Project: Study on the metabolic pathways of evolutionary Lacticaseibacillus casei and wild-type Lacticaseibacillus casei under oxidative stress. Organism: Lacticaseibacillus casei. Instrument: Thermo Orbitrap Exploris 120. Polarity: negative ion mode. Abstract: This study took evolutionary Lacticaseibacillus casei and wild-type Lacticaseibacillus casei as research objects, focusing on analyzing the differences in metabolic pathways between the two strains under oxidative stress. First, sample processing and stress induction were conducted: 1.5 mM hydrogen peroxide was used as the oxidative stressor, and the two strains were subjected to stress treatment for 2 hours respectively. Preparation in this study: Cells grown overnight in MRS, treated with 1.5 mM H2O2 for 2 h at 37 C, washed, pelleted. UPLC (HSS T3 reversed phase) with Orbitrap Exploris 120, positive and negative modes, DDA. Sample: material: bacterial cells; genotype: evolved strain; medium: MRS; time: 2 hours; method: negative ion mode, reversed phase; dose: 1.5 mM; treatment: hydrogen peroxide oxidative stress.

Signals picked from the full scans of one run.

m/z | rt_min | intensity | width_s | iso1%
343.1985 | 1.57 | 1.1e6 | 3 | 17
445.1939 | 1.57 | 7.0e5 | 3 | -
251.1038 | 1.57 | 2.0e6 | 3 | 16
344.1826 | 1.57 | 1.5e6 | 3 | 13
807.3302 | 1.57 | 4.7e5 | 10 | -
359.1572 | 1.58 | 1.2e6 | 11 | 16
280.1071 | 1.58 | 7.2e5 | 3 | 16
102.0196 | 1.58 | 6.8e5 | 2 | -
454.2195 | 1.58 | 4.8e5 | 5 | -
113.0244 | 1.59 | 1.9e6 | 8 | -
441.2104 | 1.60 | 1.2e6 | 5 | -
254.1624 | 1.60 | 5.5e5 | 3 | -
327.1302 | 1.60 | 5.8e5 | 4 | 17
119.0350 | 1.61 | 1.3e6 | 6 | -
366.1306 | 1.61 | 1.3e6 | 3 | 15
623.2799 | 1.61 | 5.9e5 | 10 | -
315.1675 | 1.61 | 1.6e6 | 4 | 17
499.2161 | 1.61 | 1.0e6 | 4 | 27
629.2613 | 1.61 | 1.4e6 | 8 | 33
332.1464 | 1.62 | 2.2e6 | 3 | 14
428.2151 | 1.62 | 9.6e5 | 4 | 23
398.2045 | 1.62 | 8.9e5 | 5 | 25
374.1569 | 1.63 | 5.0e5 | 4 | 25
800.3551 | 1.63 | 4.6e5 | 5 | 39
117.0194 | 1.64 | 1.4e6 | 3 | -
346.1619 | 1.64 | 8.9e5 | 4 | 15
410.1686 | 1.64 | 7.3e5 | 7 | -
71.0138 | 1.65 | 1.1e6 | 2 | -
293.0547 | 1.65 | 5.0e5 | 4 | -
302.1359 | 1.65 | 2.4e6 | 5 | 13
426.1630 | 1.65 | 2.0e6 | 8 | 18
515.1633 | 1.65 | 1.6e6 | 6 | -
363.1775 | 1.66 | 5.4e5 | 3 | -
257.0780 | 1.66 | 8.1e5 | 4 | -
392.1673 | 1.67 | 4.4e5 | 4 | 22
180.0667 | 1.68 | 2.3e6 | 3 | 13
281.1144 | 1.68 | 1.8e6 | 3 | 11
351.0598 | 1.68 | 1.3e6 | 11 | -
129.0558 | 1.68 | 1.5e6 | 185 | -
316.1515 | 1.69 | 1.0e6 | 8 | 15
131.0350 | 1.69 | 2.2e6 | 5 | 8
292.1305 | 1.69 | 1.5e6 | 3 | 16
188.0929 | 1.69 | 1.4e6 | 4 | 9
249.0881 | 1.69 | 1.3e6 | 4 | 15
71.0138 | 1.69 | 1.1e6 | 5 | -
258.1460 | 1.69 | 7.1e5 | 3 | 14
282.1096 | 1.70 | 1.9e6 | 5 | 13
219.0775 | 1.70 | 6.2e5 | 4 | -
113.0247 | 1.70 | 1.7e6 | 2 | -
267.0987 | 1.70 | 6.4e5 | 3 | 13
96.9696 | 1.71 | 2.6e6 | 1 | -
119.0350 | 1.71 | 1.2e6 | 5 | 7
115.0400 | 1.71 | 1.2e6 | 1 | -
294.1097 | 1.71 | 5.2e5 | 3 | -
274.1409 | 1.73 | 1.5e6 | 3 | 11
96.9696 | 1.73 | 2.7e6 | 7 | -
235.9262 | 1.73 | 1.2e6 | 42 | -
330.1672 | 1.73 | 9.1e5 | 3 | -
349.1616 | 1.73 | 7.1e5 | 5 | 13
483.2210 | 1.74 | 1.9e6 | 14 | 23
259.0758 | 1.74 | 1.4e6 | 4 | 14
115.0401 | 1.74 | 1.3e6 | 3 | 7
295.0937 | 1.74 | 9.5e5 | 6 | -
341.1829 | 1.75 | 6.6e5 | 4 | -
480.1738 | 1.76 | 6.6e5 | 3 | 23
957.4290 | 1.77 | 4.7e5 | 9 | 52
245.1144 | 1.77 | 2.7e6 | 3 | 9
296.1001 | 1.77 | 8.5e5 | 4 | 13
423.1521 | 1.77 | 1.2e6 | 3 | 19
315.0657 | 1.77 | 5.2e5 | 4 | -
71.0138 | 1.78 | 9.5e5 | 2 | -
316.1879 | 1.78 | 6.2e5 | 3 | 20
361.1728 | 1.78 | 5.9e5 | 3 | 17
360.1412 | 1.79 | 6.0e5 | 4 | 14
416.1787 | 1.79 | 5.9e5 | 5 | 19
265.1195 | 1.79 | 9.5e5 | 3 | 14
331.1623 | 1.80 | 7.4e5 | 4 | 15
207.9312 | 1.80 | 5.1e5 | 37 | -
345.1778 | 1.80 | 3.1e6 | 4 | 17
609.2720 | 1.80 | 4.9e5 | 21 | -
374.1569 | 1.81 | 5.0e5 | 3 | -
309.1095 | 1.81 | 6.6e5 | 3 | -
290.1148 | 1.82 | 1.5e6 | 4 | 17
157.0619 | 1.82 | 6.7e5 | 4 | -
332.1464 | 1.82 | 6.3e5 | 3 | -
608.2689 | 1.83 | 1.3e6 | 26 | -
71.0138 | 1.83 | 9.2e5 | 2 | -
728.3229 | 1.83 | 5.4e5 | 11 | -
359.1571 | 1.84 | 5.0e5 | 7 | 14
274.1409 | 1.84 | 1.7e6 | 3 | 14
115.0401 | 1.85 | 8.7e5 | 2 | 9
343.2099 | 1.85 | 5.0e5 | 3 | 18
113.0247 | 1.85 | 1.4e6 | 2 | -
295.0937 | 1.85 | 8.4e5 | 4 | -
429.1451 | 1.86 | 5.8e5 | 6 | -
279.0987 | 1.86 | 2.4e6 | 3 | 14
288.1566 | 1.86 | 1.7e6 | 4 | 15
102.9488 | 1.86 | 4.6e5 | 16 | -
96.9696 | 1.87 | 2.3e6 | 4 | -
327.1675 | 1.87 | 2.0e6 | 7 | 17
415.2311 | 1.87 | 8.9e5 | 3 | 22
301.1518 | 1.87 | 7.3e5 | 6 | 15
281.0892 | 1.88 | 7.6e5 | 4 | 17
364.1989 | 1.88 | 2.8e6 | 10 | 19
258.1459 | 1.90 | 2.9e6 | 3 | 13
497.2367 | 1.90 | 1.1e6 | 6 | -
387.1885 | 1.90 | 4.8e5 | 4 | 20
346.1618 | 1.92 | 1.7e6 | 3 | 18
190.9285 | 1.92 | 1.9e6 | 43 | -
566.2583 | 1.92 | 1.1e6 | 10 | 29
302.1358 | 1.92 | 1.0e6 | 3 | 15
71.0138 | 1.92 | 8.6e5 | 13 | -
440.1786 | 1.92 | 7.1e5 | 7 | -
160.8421 | 1.93 | 2.1e6 | 22 | -
452.1787 | 1.93 | 8.4e5 | 13 | 21
164.8362 | 1.93 | 7.3e5 | 21 | -
162.8391 | 1.93 | 2.0e6 | 22 | -
601.2413 | 1.93 | 5.1e5 | 6 | 40
146.9386 | 1.93 | 1.4e6 | 41 | -
197.8080 | 1.94 | 6.0e5 | 16 | -
195.8110 | 1.94 | 5.2e5 | 16 | -
480.1735 | 1.94 | 4.9e5 | 4 | -
937.4507 | 1.94 | 6.5e5 | 8 | -
312.0757 | 1.94 | 6.0e5 | 4 | 15
276.0990 | 1.95 | 2.2e6 | 4 | 14
358.0921 | 1.95 | 5.5e5 | 6 | 16
357.2142 | 1.95 | 8.9e5 | 3 | 19
332.1827 | 1.95 | 7.8e5 | 3 | 14
198.9364 | 1.96 | 1.5e6 | 41 | -
249.0881 | 1.96 | 6.6e5 | 4 | 16
286.1773 | 1.96 | 1.9e6 | 3 | 14
322.1540 | 1.96 | 5.3e5 | 4 | 17
244.1303 | 1.98 | 3.3e6 | 3 | 10
277.1194 | 1.98 | 2.8e6 | 2 | 15
332.1463 | 1.99 | 1.7e6 | 5 | 17
115.0401 | 1.99 | 8.6e5 | 40 | -
330.1671 | 2.00 | 3.5e6 | 3 | 15
426.0490 | 2.00 | 4.5e5 | 4 | 28
428.2149 | 2.01 | 6.0e5 | 3 | -
360.1774 | 2.01 | 2.9e6 | 3 | 15
554.2581 | 2.01 | 1.5e6 | 5 | 25
373.1727 | 2.01 | 9.6e5 | 9 | 19
345.1777 | 2.01 | 7.9e5 | 6 | -
372.1885 | 2.01 | 7.3e5 | 2 | -
509.2366 | 2.01 | 2.8e6 | 6 | -
324.1332 | 2.01 | 1.1e6 | 2 | 17
653.2561 | 2.01 | 9.1e5 | 3 | 36
111.0088 | 2.01 | 9.0e5 | 6 | -
389.1200 | 2.01 | 9.0e5 | 5 | 22
545.1226 | 2.01 | 8.4e5 | 5 | 33
416.0204 | 2.01 | 7.5e5 | 7 | 20
600.2633 | 2.01 | 6.3e5 | 3 | 33
338.1357 | 2.01 | 5.1e5 | 6 | -
315.1671 | 2.01 | 5.0e5 | 6 | -
308.1252 | 2.01 | 4.7e5 | 3 | -
461.1887 | 2.01 | 4.5e5 | 3 | -
188.0564 | 2.02 | 1.9e6 | 5 | 8
180.0666 | 2.02 | 9.6e5 | 3 | -
287.0885 | 2.02 | 9.5e5 | 3 | -
437.0832 | 2.02 | 9.1e5 | 5 | 31
214.0721 | 2.02 | 7.5e5 | 2 | -
196.0615 | 2.02 | 5.3e5 | 3 | -
430.0785 | 2.02 | 1.6e6 | 4 | -
616.2587 | 2.02 | 1.2e6 | 3 | 31
119.0350 | 2.02 | 1.1e6 | 25 | -
301.1517 | 2.02 | 8.8e5 | 4 | -
403.1834 | 2.02 | 8.2e5 | 3 | 19
336.1564 | 2.02 | 6.8e5 | 4 | -
627.2748 | 2.02 | 6.3e5 | 16 | 34
278.1034 | 2.02 | 5.8e5 | 5 | -
377.1927 | 2.02 | 4.9e5 | 4 | 22
427.0801 | 2.02 | 4.6e5 | 4 | 21
346.1617 | 2.03 | 3.7e6 | 3 | 15
471.2210 | 2.03 | 2.3e6 | 4 | 24
344.1349 | 2.03 | 2.0e6 | 4 | 18
302.1358 | 2.03 | 1.9e6 | 3 | 16
213.1245 | 2.03 | 1.3e6 | 5 | -
277.0597 | 2.03 | 1.3e6 | 4 | 16
593.1467 | 2.03 | 1.1e6 | 4 | 38
406.1831 | 2.03 | 8.7e5 | 3 | -
241.0830 | 2.03 | 7.3e5 | 4 | -
510.2399 | 2.03 | 7.2e5 | 7 | 29
343.1984 | 2.03 | 6.6e5 | 2 | -
342.1669 | 2.03 | 6.2e5 | 4 | 19
488.1998 | 2.03 | 5.8e5 | 4 | -
314.1721 | 2.03 | 4.7e5 | 11 | -
406.1626 | 2.03 | 4.5e5 | 2 | -
712.2203 | 2.03 | 1.2e6 | 3 | 46
352.1642 | 2.03 | 1.0e6 | 3 | 18
548.1489 | 2.03 | 8.2e5 | 4 | 34
512.2474 | 2.03 | 5.0e5 | 5 | 26
91.0036 | 2.04 | 1.4e6 | 8 | -
192.0231 | 2.04 | 1.0e6 | 5 | -
96.9601 | 2.04 | 3.1e6 | 24 | -
431.0761 | 2.04 | 7.4e5 | 5 | -
497.2000 | 2.04 | 6.6e5 | 5 | -
310.1177 | 2.04 | 6.0e5 | 3 | -
428.0675 | 2.04 | 6.0e5 | 5 | -
96.9696 | 2.05 | 2.1e6 | 12 | -
299.9732 | 2.05 | 1.8e6 | 7 | 13
419.0465 | 2.05 | 1.3e6 | 5 | 21
129.0193 | 2.05 | 1.2e6 | 26 | -
474.0731 | 2.05 | 7.9e5 | 5 | -
232.0591 | 2.05 | 5.8e5 | 5 | -
318.0098 | 2.05 | 1.1e6 | 7 | 17
341.1464 | 2.05 | 1.1e6 | 4 | -
289.9445 | 2.06 | 1.5e6 | 5 | 12
188.0928 | 2.06 | 8.7e5 | 4 | -
694.2792 | 2.06 | 9.6e5 | 5 | 33
316.1514 | 2.07 | 3.6e6 | 7 | 14
488.1775 | 2.07 | 4.9e5 | 6 | -
359.1570 | 2.07 | 1.3e6 | 5 | 16
122.0248 | 2.07 | 5.4e5 | 42 | -
298.1061 | 2.07 | 4.6e5 | 4 | -
88.0040 | 2.08 | 7.5e5 | 37 | -
187.1088 | 2.08 | 7.0e5 | 4 | -
374.1568 | 2.08 | 6.8e5 | 5 | -
626.2429 | 2.08 | 1.3e6 | 8 | -
91.0036 | 2.11 | 1.2e6 | 4 | -
270.1096 | 2.14 | 5.2e5 | 5 | 14
235.0725 | 2.15 | 1.6e6 | 4 | 13
72.9931 | 2.16 | 8.7e5 | 32 | -
258.1459 | 2.17 | 9.7e5 | 4 | -
219.0775 | 2.17 | 3.1e6 | 5 | 14
288.1565 | 2.17 | 2.3e6 | 4 | 15
91.0036 | 2.17 | 1.3e6 | 6 | -
301.1517 | 2.18 | 9.8e5 | 4 | 16
655.7671 | 2.18 | 4.9e5 | 16 | -
212.0565 | 2.19 | 2.8e6 | 4 | 10
248.0332 | 2.19 | 9.6e5 | 4 | 11
387.1885 | 2.19 | 6.4e5 | 4 | -
112.9856 | 2.21 | 7.5e5 | 5 | -
244.1303 | 2.23 | 2.8e6 | 4 | 12
296.1253 | 2.24 | 7.9e5 | 9 | -
201.1245 | 2.24 | 7.1e5 | 4 | 11
467.1902 | 2.24 | 1.3e6 | 7 | -
112.9856 | 2.24 | 7.0e5 | 2 | -
332.1464 | 2.25 | 2.9e6 | 4 | 15
91.0037 | 2.25 | 1.2e6 | 1 | -
213.0881 | 2.25 | 1.1e6 | 4 | 10
284.1617 | 2.25 | 7.1e5 | 5 | 17
190.9285 | 2.26 | 2.1e6 | 39 | -
117.0193 | 2.26 | 9.8e5 | 3 | -
112.9856 | 2.26 | 6.9e5 | 5 | -
122.0248 | 2.26 | 4.8e5 | 16 | 12
101.0244 | 2.26 | 2.5e6 | 40 | -
346.1618 | 2.26 | 2.2e6 | 5 | 16
460.2048 | 2.27 | 5.5e5 | 5 | 19
359.1935 | 2.27 | 5.3e5 | 4 | -
96.9696 | 2.28 | 1.7e6 | 3 | -
91.0036 | 2.28 | 1.1e6 | 2 | -
388.1719 | 2.29 | 1.2e6 | 4 | 18
117.0193 | 2.29 | 9.6e5 | 1 | -
119.0350 | 2.29 | 8.1e5 | 10 | -
467.2254 | 2.29 | 7.5e5 | 6 | 24
288.1565 | 2.30 | 1.1e6 | 4 | 15
683.2642 | 2.31 | 5.3e5 | 7 | 33
277.0830 | 2.31 | 2.9e6 | 5 | 15
91.0036 | 2.31 | 1.2e6 | 4 | -
371.1935 | 2.31 | 7.7e5 | 5 | 17
96.9696 | 2.33 | 1.7e6 | 2 | -
326.1360 | 2.34 | 9.8e5 | 6 | 15
222.0772 | 2.34 | 1.7e6 | 6 | 12
428.2150 | 2.34 | 1.4e6 | 6 | 19
525.2317 | 2.34 | 7.1e5 | 6 | 21
71.0138 | 2.34 | 6.5e5 | 18 | -
96.9696 | 2.35 | 1.7e6 | 6 | -
146.9386 | 2.35 | 1.5e6 | 39 | -
198.9364 | 2.35 | 1.5e6 | 40 | -
302.1358 | 2.35 | 8.4e5 | 4 | -
286.1773 | 2.37 | 8.8e5 | 3 | 17
360.1775 | 2.37 | 6.7e5 | 4 | 18
351.1438 | 2.37 | 6.1e5 | 4 | 19
430.1944 | 2.37 | 1.1e6 | 5 | -
354.1306 | 2.37 | 9.7e5 | 7 | -
72.9931 | 2.37 | 8.0e5 | 7 | -
302.1722 | 2.37 | 4.8e5 | 4 | 15
330.1671 | 2.38 | 1.8e6 | 4 | 13
274.1409 | 2.38 | 5.7e5 | 4 | 13
96.9601 | 2.39 | 2.2e6 | 3 | -
217.1194 | 2.39 | 2.0e6 | 3 | 10
332.1828 | 2.40 | 1.6e6 | 4 | 15
231.1351 | 2.40 | 8.6e5 | 3 | 11
91.0036 | 2.41 | 1.3e6 | 3 | -
287.0337 | 2.41 | 5.8e5 | 3 | -
443.2261 | 2.41 | 1.5e6 | 4 | 21
117.0193 | 2.41 | 1.0e6 | 8 | -
156.0667 | 2.42 | 1.4e6 | 4 | 8
349.1617 | 2.42 | 8.7e5 | 5 | 18
201.0881 | 2.43 | 5.2e5 | 5 | -
314.1359 | 2.43 | 1.6e6 | 5 | 17
72.9931 | 2.43 | 9.0e5 | 8 | -
294.1233 | 2.44 | 5.6e5 | 3 | -
429.2105 | 2.44 | 1.1e6 | 4 | 20
272.1617 | 2.44 | 9.7e5 | 4 | 13
403.1835 | 2.44 | 5.7e5 | 5 | 20
96.9601 | 2.45 | 2.1e6 | 3 | -
112.9861 | 2.45 | 6.6e5 | 3 | -
584.2686 | 2.45 | 4.6e5 | 6 | -
318.1672 | 2.46 | 2.1e6 | 4 | 14
119.0350 | 2.46 | 7.7e5 | 100 | -
309.1094 | 2.47 | 1.9e6 | 4 | 16
301.1518 | 2.48 | 9.6e5 | 4 | 15
244.1303 | 2.49 | 1.1e6 | 4 | 14
316.1515 | 2.49 | 2.6e6 | 4 | 15
359.1571 | 2.49 | 6.1e5 | 4 | 15
122.0248 | 2.49 | 4.6e5 | 59 | -
96.9601 | 2.50 | 2.2e6 | 3 | -
316.1879 | 2.50 | 5.8e5 | 4 | -
117.0194 | 2.51 | 9.8e5 | 6 | -
291.0987 | 2.51 | 2.0e6 | 4 | 15
91.0039 | 2.51 | 1.2e6 | 2 | -
325.0130 | 2.51 | 5.6e5 | 4 | 15
385.9296 | 2.51 | 4.5e5 | 5 | -
162.8392 | 2.52 | 2.6e6 | 34 | 3
387.9265 | 2.52 | 4.4e5 | 4 | 14
616.2589 | 2.53 | 4.6e5 | 4 | 36
245.1144 | 2.54 | 3.0e6 | 3 | 11
227.1037 | 2.54 | 5.5e5 | 4 | 15
160.8421 | 2.54 | 2.7e6 | 35 | -
96.9601 | 2.54 | 2.0e6 | 3 | -
259.1300 | 2.54 | 1.7e6 | 4 | 13
197.8080 | 2.54 | 1.2e6 | 12 | -
195.8110 | 2.55 | 9.6e5 | 13 | -
88.0040 | 2.55 | 6.6e5 | 110 | -
72.9931 | 2.56 | 9.2e5 | 4 | -
611.2798 | 2.56 | 1.1e6 | 11 | 29
315.1675 | 2.56 | 1.0e6 | 4 | -
355.1623 | 2.56 | 9.7e5 | 6 | 21
398.2045 | 2.56 | 2.0e6 | 8 | -
89.0267 | 2.57 | 8.8e5 | 1 | -
302.1723 | 2.57 | 6.2e5 | 4 | 16
460.2051 | 2.57 | 5.2e5 | 5 | 19
96.9601 | 2.58 | 1.9e6 | 5 | -
199.8051 | 2.58 | 5.7e5 | 13 | -
351.1410 | 2.58 | 9.5e5 | 5 | 17
331.1623 | 2.58 | 6.2e5 | 4 | 16
474.1845 | 2.58 | 4.9e5 | 6 | 23
115.0401 | 2.59 | 6.4e5 | 108 | -
385.2093 | 2.59 | 4.5e5 | 8 | -
112.9857 | 2.61 | 7.2e5 | 11 | -
366.5596 | 2.63 | 4.7e5 | 7 | 29
598.2847 | 2.63 | 4.6e5 | 4 | 34
360.1776 | 2.63 | 1.5e6 | 3 | 18
117.0194 | 2.63 | 9.7e5 | 6 | 7
642.2931 | 2.63 | 6.4e5 | 7 | 37
410.1682 | 2.64 | 1.7e6 | 6 | 19
344.1826 | 2.64 | 8.8e5 | 6 | 15
431.1785 | 2.64 | 7.8e5 | 4 | 20
235.9262 | 2.66 | 1.1e6 | 49 | -
554.2584 | 2.67 | 6.4e5 | 5 | 21
274.1410 | 2.69 | 1.2e6 | 3 | 13
302.1359 | 2.70 | 1.5e6 | 4 | 13
117.0194 | 2.70 | 9.2e5 | 3 | -
641.2544 | 2.70 | 4.8e5 | 7 | 34
526.2633 | 2.71 | 8.8e5 | 4 | 25
430.1943 | 2.71 | 9.0e5 | 3 | -
382.1620 | 2.71 | 5.5e5 | 3 | 15
353.1466 | 2.72 | 3.5e6 | 4 | 18
270.1460 | 2.72 | 7.4e5 | 3 | -
673.3168 | 2.73 | 1.4e6 | 3 | 32
201.1246 | 2.73 | 1.3e6 | 3 | 11
834.4235 | 2.73 | 1.8e6 | 4 | 39
316.1516 | 2.73 | 1.3e6 | 3 | 13
371.2412 | 2.74 | 6.6e5 | 2 | 17
443.1786 | 2.74 | 6.0e5 | 3 | 20
279.1352 | 2.75 | 9.8e5 | 3 | 19
315.1675 | 2.75 | 9.2e5 | 7 | 17
632.7647 | 2.75 | 8.9e5 | 3 | 75
341.1465 | 2.75 | 8.4e5 | 3 | 17
707.2752 | 2.75 | 6.3e5 | 3 | 65
387.1887 | 2.75 | 4.6e5 | 4 | -
878.3491 | 2.75 | 3.5e6 | 3 | 84
212.0565 | 2.75 | 8.2e5 | 3 | -
819.4124 | 2.75 | 8.0e5 | 4 | 48
346.1619 | 2.75 | 6.8e5 | 7 | 16
525.2317 | 2.76 | 6.0e5 | 5 | -
375.2250 | 2.76 | 5.8e5 | 2 | 16
130.0874 | 2.76 | 5.3e5 | 3 | -
367.1721 | 2.76 | 5.0e5 | 3 | -
287.0338 | 2.76 | 4.8e5 | 3 | -
308.1254 | 2.76 | 1.8e6 | 3 | 15
360.1773 | 2.76 | 8.2e5 | 2 | 17
469.0707 | 2.76 | 4.4e5 | 4 | 33
258.1460 | 2.77 | 2.4e6 | 3 | 14
286.1774 | 2.77 | 5.9e5 | 3 | 13
231.1351 | 2.77 | 2.1e6 | 3 | 10
349.1617 | 2.77 | 1.5e6 | 4 | 18
466.1941 | 2.77 | 7.9e5 | 4 | 25
272.1617 | 2.77 | 7.7e5 | 3 | 14
366.1307 | 2.77 | 5.6e5 | 2 | -
695.2990 | 2.78 | 1.9e6 | 4 | 39
373.1729 | 2.78 | 9.1e5 | 4 | 15
469.2418 | 2.78 | 9.1e5 | 2 | 21
435.2361 | 2.78 | 7.5e5 | 2 | 20
379.1725 | 2.78 | 7.0e5 | 3 | 17
372.1887 | 2.78 | 5.4e5 | 6 | -
749.3594 | 2.79 | 2.3e6 | 3 | 38
669.2848 | 2.79 | 8.8e5 | 4 | 34
302.1722 | 2.79 | 7.9e5 | 2 | 14
